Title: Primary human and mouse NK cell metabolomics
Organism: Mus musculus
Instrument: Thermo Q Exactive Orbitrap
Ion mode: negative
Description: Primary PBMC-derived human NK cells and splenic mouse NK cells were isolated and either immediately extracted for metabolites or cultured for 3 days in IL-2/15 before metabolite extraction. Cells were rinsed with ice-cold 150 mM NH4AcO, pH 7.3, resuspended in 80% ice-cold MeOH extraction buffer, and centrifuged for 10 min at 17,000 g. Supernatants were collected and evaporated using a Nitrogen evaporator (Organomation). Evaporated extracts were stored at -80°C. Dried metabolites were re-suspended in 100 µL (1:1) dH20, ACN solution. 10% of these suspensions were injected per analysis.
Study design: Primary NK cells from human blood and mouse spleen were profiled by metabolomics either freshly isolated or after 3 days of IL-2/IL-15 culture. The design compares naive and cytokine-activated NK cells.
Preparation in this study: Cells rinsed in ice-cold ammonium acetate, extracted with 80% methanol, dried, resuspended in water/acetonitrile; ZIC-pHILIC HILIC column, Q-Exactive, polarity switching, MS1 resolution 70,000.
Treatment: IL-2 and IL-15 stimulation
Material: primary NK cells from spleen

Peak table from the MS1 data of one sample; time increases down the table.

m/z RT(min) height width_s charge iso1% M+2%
142.995 1.94 2.0e6 26 - - -
552.273 1.94 1.5e6 13 1 31 -
385.178 1.94 1.3e6 13 1 22 -
248.080 1.94 1.2e6 13 2 29 -
199.170 1.94 1.1e6 11 1 13 -
554.289 1.94 6.9e5 13 1 32 -
293.177 1.94 6.8e5 17 1 16 -
846.586 1.94 6.6e5 30 - - -
355.168 1.94 5.5e5 13 1 22 -
506.288 1.94 3.9e5 13 1 23 -
818.555 1.94 3.5e5 24 1 51 -
868.571 1.94 2.5e5 19 1 51 -
233.154 1.94 1.8e5 15 - - -
249.078 1.94 1.5e5 9 - - -
205.159 1.94 1.4e5 13 - - -
794.554 1.94 1.3e5 30 - - -
412.189 1.94 1.3e5 11 - - -
504.273 1.94 1.3e5 13 - - -
530.288 1.94 1.2e5 13 - - -
828.575 1.94 9.1e4 24 1 50 -
308.296 1.94 8.8e4 13 - - -
896.602 1.94 8.5e4 26 1 42 -
429.168 1.94 8.4e4 9 - - -
469.364 1.94 8.3e4 13 - - -
854.590 1.94 8.2e4 21 1 48 -
590.273 1.94 6.9e4 11 - - -
526.257 1.94 6.8e4 13 - - -
241.144 1.94 5.8e4 13 - - -
257.139 1.94 4.9e4 37 - - -
820.570 1.97 7.1e5 30 1 50 16
185.154 1.97 2.8e5 11 1 12 -
269.139 1.97 2.3e5 11 - - -
187.133 1.97 6.5e4 24 - - -
385.166 1.97 6.2e4 13 - - -
249.149 1.97 6.2e4 19 - - -
227.165 1.97 5.3e4 22 - - -
576.258 1.97 5.1e4 13 - - -
171.138 2.01 1.7e6 11 1 11 -
248.973 2.01 1.5e6 11 - - -
241.072 2.01 2.4e5 13 2 30 -
599.320 2.01 1.9e5 13 1 39 -
226.181 2.01 1.9e5 13 - - -
253.144 2.01 1.6e5 11 - - -
500.278 2.01 1.3e5 11 - - -
211.134 2.01 1.0e5 11 - - -
253.192 2.01 1.0e5 9 - - -
524.278 2.01 9.8e4 11 - - -
464.314 2.01 9.7e4 11 - - -
619.288 2.01 9.3e4 13 1 59 -
806.591 2.01 7.8e4 39 - - -
265.108 2.01 7.6e4 11 - - -
213.149 2.01 6.6e4 24 - - -
417.155 2.01 6.5e4 9 - - -
585.339 2.01 5.5e4 19 - - -
480.273 2.01 5.3e4 13 - - -
263.129 2.01 4.9e4 8 - - -
157.123 2.04 1.3e7 9 1 8 -
584.356 2.04 3.6e5 11 1 26 -
249.113 2.04 3.3e5 9 - - -
847.589 2.04 3.3e5 30 1 64 29
480.309 2.04 1.8e5 13 1 23 -
270.208 2.04 1.7e5 11 - - -
763.560 2.04 9.4e4 19 1 40 -
582.341 2.04 9.0e4 13 - - -
273.134 2.04 8.0e4 35 - - -
498.289 2.04 7.3e4 11 - - -
375.202 2.04 6.1e4 24 - - -
437.238 2.04 5.2e4 9 - - -
744.553 2.04 4.8e4 13 - - -
556.325 2.08 3.2e5 11 1 25 -
165.040 2.08 2.3e5 11 - - -
140.071 2.08 8.6e4 33 - - -
379.197 2.08 8.6e4 9 - - -
221.081 2.08 7.3e4 9 - - -
333.155 2.08 6.9e4 20 - - -
436.283 2.08 6.3e4 11 - - -
391.197 2.08 5.4e4 17 - - -
199.133 2.08 5.2e4 44 - - -
315.145 2.08 4.9e4 39 - - -
143.107 2.12 6.8e6 9 1 8 -
99.005 2.12 5.8e6 11 - - -
872.600 2.12 1.0e5 28 - - -
241.108 2.12 5.7e4 24 - - -
363.203 2.12 5.5e4 11 - - -
242.176 2.15 6.6e6 9 1 12 -
187.097 2.15 1.5e5 20 - - -
185.117 2.15 8.9e4 22 - - -
448.306 2.15 8.5e4 9 - - -
465.144 2.15 5.9e4 9 - - -
213.076 2.15 5.9e4 18 - - -
122.992 2.19 1.2e6 58 - - -
482.254 2.19 1.6e5 18 2 56 -
874.617 2.19 7.2e4 28 1 62 -
965.516 2.19 7.1e4 13 1 47 -
795.557 2.19 6.8e4 33 - - -
145.122 2.19 5.6e4 7 - - -
148.952 2.22 6.7e6 9 - - -
129.091 2.22 4.6e6 9 1 7 -
150.947 2.22 2.7e5 9 - - -
155.107 2.22 5.1e4 18 - - -
142.995 2.26 1.9e6 18 - - -
171.102 2.26 7.2e5 11 - - -
145.086 2.26 3.2e5 9 - - -
159.102 2.26 2.1e5 9 - - -
198.113 2.26 1.2e5 9 - - -
201.113 2.26 1.0e5 22 - - -
183.102 2.26 1.0e5 22 - - -
175.097 2.26 9.6e4 7 - - -
215.092 2.26 9.0e4 11 - - -
141.091 2.26 8.8e4 13 - - -
165.055 2.26 8.5e4 13 - - -
173.118 2.26 8.1e4 11 - - -
275.150 2.26 8.0e4 41 - - -
189.112 2.26 7.7e4 13 - - -
229.108 2.26 6.5e4 24 - - -
260.129 2.26 5.3e4 11 - - -
115.075 2.30 1.6e7 9 - - -
157.086 2.30 1.9e5 11 - - -
241.996 2.30 1.7e5 7 - - -
131.070 2.30 1.2e5 18 - - -
219.123 2.30 1.1e5 11 - - -
235.118 2.30 1.0e5 27 - - -
173.081 2.30 9.9e4 15 - - -
205.108 2.30 8.8e4 9 - - -
201.076 2.30 7.6e4 30 - - -
293.161 2.30 7.2e4 9 - - -
217.108 2.30 7.1e4 37 - - -
317.197 2.30 7.0e4 13 - - -
261.134 2.30 6.7e4 11 - - -
203.092 2.30 6.6e4 11 - - -
277.129 2.30 6.0e4 11 - - -
243.160 2.30 5.7e4 13 - - -
161.081 2.34 7.8e4 16 - - -
135.044 2.34 7.0e4 31 - - -
103.039 2.45 1.4e6 16 1 4 -
149.000 2.52 1.8e5 13 - - -
574.021 2.52 5.9e4 31 - - -
213.963 2.52 5.0e4 11 - - -
137.023 2.56 2.6e5 18 1 6 -
421.168 2.63 8.3e4 213 - - -
101.060 2.75 3.2e6 22 - - -
99.005 2.78 6.6e6 23 - - -
99.002 2.82 5.1e4 25 - - -
84.008 2.86 6.0e5 27 - - -
184.967 2.98 6.8e4 23 - - -
353.049 3.01 8.4e4 21 1 30 -
87.044 3.09 4.0e5 98 - - -
182.955 3.13 1.4e5 50 - - -
121.028 3.17 5.2e5 27 1 8 -
99.005 3.20 6.9e6 25 - - -
142.995 3.20 2.1e6 52 - - -
248.973 3.24 2.6e5 185 - - -
141.923 3.32 2.1e5 68 - - -
87.044 3.36 5.1e5 11 1 4 -
206.046 3.43 5.0e4 312 - - -
99.005 3.51 6.7e6 11 - - -
87.044 3.55 5.0e5 25 - - -
101.060 3.59 3.0e6 18 - - -
141.923 3.59 2.0e5 53 - - -
137.035 3.59 1.0e5 36 - - -
99.005 3.66 6.9e6 9 - - -
182.955 3.66 1.5e5 43 - - -
184.967 3.66 6.9e4 48 - - -
99.005 3.89 6.7e6 14 - - -
543.022 3.89 5.0e4 50 - - -
143.034 3.93 8.9e4 32 - - -
99.005 3.97 6.2e6 11 - - -
84.008 4.00 6.3e5 34 - - -
182.972 4.12 1.3e5 94 - - -
111.019 4.16 1.7e5 287 - - -
101.060 4.23 2.9e6 16 - - -
182.955 4.23 1.4e5 78 - - -
182.974 4.23 5.6e4 105 - - -
218.103 4.23 5.4e4 44 - - -
99.005 4.27 6.4e6 16 - - -
143.034 4.27 1.0e5 18 - - -
142.995 4.31 2.0e6 60 - - -
73.028 4.35 3.1e5 28 - - -
141.923 4.35 1.5e5 124 - - -
87.044 4.50 3.2e5 57 - - -
99.005 4.54 6.2e6 25 - - -
143.034 4.54 1.0e5 16 - - -
99.004 4.58 1.1e5 16 - - -
164.071 4.58 8.7e4 26 - - -
101.060 4.66 2.8e6 19 - - -
182.956 4.74 1.4e5 92 - - -
377.142 4.77 5.4e4 217 - - -
166.017 4.81 1.2e5 37 - - -
184.967 4.85 6.9e4 30 - - -
100.003 4.85 5.0e4 21 - - -
235.118 4.89 5.5e4 191 - - -
182.957 4.93 1.1e5 39 - - -
250.036 4.93 8.1e4 325 - - -
79.003 4.96 2.0e5 284 - - -
94.980 5.00 2.2e6 106 - - -
307.112 5.04 6.4e4 69 1 21 -
130.086 5.08 3.2e5 41 1 9 -
89.023 5.12 1.8e6 9 - - -
184.967 5.16 5.7e4 25 - - -
89.023 5.19 2.0e6 30 - - -
122.993 5.19 1.3e6 48 - - -
143.034 5.23 7.6e4 37 - - -
90.027 5.38 5.3e4 46 - - -
101.060 5.69 2.8e6 41 - - -
159.027 5.73 1.8e5 44 - - -
242.985 5.84 3.0e6 44 1 5 31
227.014 5.84 5.6e4 39 - - -
365.182 5.84 5.5e4 25 1 15 -
119.034 5.88 5.6e6 26 1 4 1
155.001 5.88 4.0e5 35 - - -
270.102 5.88 3.1e5 37 1 11 -
302.000 5.88 1.9e5 10 - - -
161.081 5.88 8.8e4 58 - - -
275.150 5.88 5.3e4 42 - - -
128.034 5.92 7.7e6 7 1 6 -
291.145 5.92 1.3e5 16 1 18 -
150.016 5.92 8.5e4 7 - - -
152.001 5.92 5.5e4 7 - - -
321.155 5.92 5.5e4 65 - - -
99.005 5.96 3.9e6 9 - - -
101.060 5.96 2.8e6 26 - - -
146.045 5.96 1.9e5 12 - - -
307.140 5.96 1.7e5 14 1 16 -
289.129 5.96 6.8e4 99 - - -
139.006 6.00 1.2e5 76 - - -
143.034 6.04 7.8e4 49 - - -
100.985 6.08 4.2e5 182 - - -
232.924 6.08 2.1e5 9 - - -
154.946 6.08 1.4e5 9 - - -
235.953 6.08 1.3e5 18 - - -
184.967 6.08 5.9e4 25 - - -
89.023 6.12 4.5e5 35 - - -
116.071 6.19 6.0e4 18 - - -
137.035 6.19 5.8e4 16 - - -
101.060 6.23 2.5e6 11 - - -
263.114 6.31 1.2e5 65 - - -
243.980 6.46 3.3e5 240 - - -
182.955 6.46 1.0e5 42 - - -
140.071 6.46 6.6e4 223 - - -
101.060 6.50 2.4e6 9 - - -
114.055 6.50 1.8e5 21 - - -
99.005 6.58 5.5e6 44 - - -
142.995 6.58 1.8e6 195 - - -
122.993 6.58 1.4e6 97 - - -
183.967 6.58 4.2e5 431 1 12 -
79.003 6.58 1.8e5 9 - - -
187.097 6.62 9.4e4 41 1 10 -
101.060 6.69 2.5e6 23 - - -
233.103 6.69 1.3e5 69 - - -
226.954 6.69 8.3e4 247 - - -
180.066 6.73 1.3e5 16 1 13 -
143.034 6.77 7.5e4 71 - - -
182.963 6.81 1.4e7 462 - - -
184.961 6.81 4.5e6 465 - - -
245.977 6.81 1.2e5 179 - - -
217.108 6.84 6.1e4 219 - - -
84.008 6.88 6.8e5 32 - - -
89.023 6.88 4.1e5 23 - - -
79.003 6.88 1.8e5 18 - - -
91.021 6.92 1.7e5 212 - - -
182.970 6.92 1.2e5 51 - - -
128.996 6.92 1.1e5 417 - - -
99.005 6.96 5.9e6 48 1 2 -
94.980 6.96 2.8e6 23 - - -
244.964 6.96 1.2e6 325 1 4 32
249.098 6.96 9.1e4 71 - - -
184.967 6.96 7.0e4 32 - - -
141.003 6.96 5.2e4 819 - - -
182.955 7.00 1.1e5 80 - - -
101.060 7.04 2.4e6 28 - - -
84.008 7.04 6.1e5 18 - - -
121.028 7.04 4.2e5 51 - - -
185.964 7.04 1.6e5 235 1 9 -
231.087 7.04 5.5e4 147 - - -
87.044 7.07 2.9e5 156 - - -
135.029 7.19 2.6e5 23 - - -
182.972 7.19 9.6e4 277 - - -
89.023 7.23 4.2e5 37 - - -
173.957 7.23 5.6e4 106 - - -
172.957 7.26 6.4e5 106 - - -
184.967 7.26 5.0e4 21 - - -
287.052 7.30 1.5e5 16 1 18 -
181.071 7.34 1.1e5 21 - - -
84.008 7.38 6.3e5 53 - - -
245.043 7.42 1.9e5 16 1 10 -
122.993 7.50 1.4e6 98 - - -
101.060 7.61 2.4e6 27 - - -
189.076 7.65 1.1e5 90 - - -
118.050 7.65 8.8e4 16 - - -
256.095 7.72 2.2e5 18 1 9 -
198.999 7.72 1.2e5 393 - - -
226.048 7.72 5.9e4 18 - - -
318.096 7.76 2.0e6 20 1 9 2
171.006 7.76 4.0e5 18 1 3 -
205.071 7.76 3.6e5 69 1 9 -
197.021 7.76 1.4e5 18 - - -
154.061 7.76 1.1e5 18 - - -
96.969 7.84 6.2e5 18 - - -
89.023 7.84 3.8e5 18 - - -
79.003 7.84 1.9e5 23 - - -
130.050 7.88 4.9e5 18 1 7 -
98.966 7.88 2.2e5 18 - - -
208.934 7.91 2.1e5 21 - - -
215.032 7.91 2.0e5 16 1 9 33
210.931 7.91 8.6e4 21 - - -
94.980 7.95 2.8e6 21 - - -
88.039 7.95 1.5e5 34 - - -
182.956 7.95 8.7e4 55 - - -
99.005 7.99 5.3e6 28 - - -
179.055 7.99 1.5e5 27 1 7 -
331.072 7.99 1.4e5 28 1 12 -
165.023 7.99 5.8e4 18 - - -
94.980 8.03 2.9e6 23 - - -
143.034 8.03 7.4e4 45 - - -
195.050 8.03 7.1e4 18 - - -
89.023 8.11 3.9e5 34 - - -
167.043 8.11 5.7e4 20 - - -
292.059 8.18 5.3e4 18 - - -
124.006 8.22 1.0e7 9 1 2 5
145.061 8.22 3.2e6 18 1 5 1
270.077 8.26 7.5e4 14 - - -
80.964 8.26 6.7e4 675 - - -
184.967 8.26 5.2e4 48 - - -
124.011 8.26 4.9e4 16 - - -
121.028 8.30 5.3e5 87 - - -
249.022 8.30 3.3e5 16 - - -
167.996 8.30 2.6e5 16 - - -
335.095 8.30 1.4e5 23 1 12 9
125.006 8.30 8.5e4 16 - - -
124.011 8.30 7.1e4 16 - - -
176.056 8.30 5.4e4 23 - - -
165.019 8.33 3.8e6 117 1 8 1
84.008 8.33 6.1e5 23 - - -
271.004 8.33 1.3e5 20 - - -
124.002 8.33 9.3e4 16 - - -
124.003 8.33 5.9e4 16 - - -
186.007 8.33 5.2e4 16 - - -
79.956 8.33 5.0e4 20 - - -
94.980 8.37 2.6e6 43 - - -
131.045 8.37 5.5e5 18 1 5 -
662.102 8.37 1.3e5 18 1 25 -
297.973 8.40 1.7e5 25 - - -
99.005 8.44 5.3e6 34 - - -
346.056 8.44 2.8e5 18 1 12 -
182.955 8.44 9.8e4 41 - - -
235.953 8.56 6.0e4 32 - - -
143.034 8.60 5.3e4 23 - - -
161.045 8.64 1.4e5 58 - - -
214.048 8.67 9.4e5 19 1 5 2
104.034 8.67 1.4e5 19 - - -
182.957 8.67 9.0e4 28 - - -
175.060 8.71 1.7e5 124 1 9 -
306.077 8.75 1.7e6 17 1 9 3
84.008 8.79 6.7e5 16 - - -
244.059 8.87 7.5e5 16 1 7 1
182.058 8.87 1.7e5 18 - - -
128.034 8.91 2.3e5 16 1 9 -
154.027 8.91 5.2e4 18 - - -
131.034 8.91 5.0e4 126 - - -
146.045 8.94 5.0e6 16 1 5 1
168.027 8.94 1.2e5 18 - - -
320.011 8.94 9.9e4 18 - - -
357.134 8.94 6.1e4 16 - - -
315.081 8.94 5.4e4 13 - - -
102.055 8.97 5.4e4 18 - - -
99.005 9.01 5.0e6 18 - - -
89.023 9.05 3.5e5 23 - - -
132.029 9.17 3.9e6 17 1 4 1
84.008 9.17 6.6e5 19 - - -
191.055 9.17 2.5e5 112 1 8 -
173.045 9.17 1.1e5 128 - - -
154.011 9.17 1.1e5 17 - - -
191.019 9.17 6.1e4 32 - - -
343.118 9.17 5.5e4 14 - - -
305.995 9.21 1.0e5 19 1 10 -
287.050 9.21 6.5e4 12 - - -
174.040 9.21 5.8e4 14 - - -
142.995 9.33 1.5e6 15 - - -
89.023 9.33 3.2e5 12 - - -
184.967 9.33 4.9e4 17 - - -
94.980 9.37 2.5e6 17 - - -
232.924 9.41 7.5e4 137 - - -
172.957 9.46 6.3e5 142 - - -
121.028 9.46 3.6e5 282 - - -
154.946 9.46 1.3e5 140 - - -
101.060 9.49 2.2e6 9 - - -
184.967 9.49 5.3e4 35 - - -
87.044 9.53 2.6e5 30 - - -
91.021 9.53 1.6e5 426 - - -
99.005 9.57 5.0e6 38 - - -
89.023 9.57 3.5e5 12 - - -
182.955 9.57 8.6e4 46 - - -
182.957 9.57 7.3e4 23 - - -
173.957 9.57 6.7e4 140 - - -
323.029 9.57 5.1e4 16 - - -
94.980 9.61 2.5e6 28 - - -
606.074 9.61 1.6e5 14 1 19 -
84.008 9.65 6.6e5 48 - - -
143.034 9.65 5.0e4 28 - - -
89.023 9.68 3.5e5 14 - - -
